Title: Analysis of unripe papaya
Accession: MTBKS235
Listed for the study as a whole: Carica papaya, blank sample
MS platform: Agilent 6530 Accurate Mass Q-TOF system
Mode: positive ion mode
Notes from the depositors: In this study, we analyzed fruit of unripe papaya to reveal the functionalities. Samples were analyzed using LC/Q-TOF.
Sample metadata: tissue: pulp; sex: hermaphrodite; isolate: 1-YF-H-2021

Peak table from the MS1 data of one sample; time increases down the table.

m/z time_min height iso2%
129.021 11.78 1.5e3 -
153.951 11.79 1.4e3 -
168.050 11.81 4.0e3 -
142.999 11.82 2.5e3 -
129.023 11.83 1.9e3 -
149.045 11.86 1.8e3 -
182.978 11.88 2.0e3 -
129.020 11.90 1.3e3 -
128.952 11.90 1.4e3 -
158.002 11.91 2.0e3 -
153.032 11.93 1.3e3 -
152.036 11.94 1.4e3 -
140.955 11.96 1.4e3 -
129.024 11.96 1.3e3 -
152.038 11.97 1.4e3 -
152.035 11.99 1.3e3 -
149.045 12.00 2.0e3 -
133.068 12.00 1.7e3 -
140.954 12.02 1.5e3 -
128.023 12.02 1.4e3 -
128.027 12.04 1.5e3 -
182.981 12.05 1.9e3 -
232.980 12.05 1.7e3 -
232.982 12.08 1.7e3 -
157.999 12.08 1.9e3 -
128.953 12.11 1.6e3 -
96.961 12.12 1.8e3 -
140.957 12.12 1.4e3 -
223.989 12.14 1.3e3 -
153.949 12.14 1.6e3 -
922.010 12.15 3.0e3 -
116.053 12.16 1.6e3 -
182.977 12.16 1.5e3 -
133.067 12.17 1.4e3 -
152.037 12.18 1.6e3 -
140.955 12.18 1.6e3 -
223.989 12.21 1.3e3 -
130.966 12.25 2.1e3 -
185.067 12.25 1.3e3 -
232.978 12.27 1.7e3 -
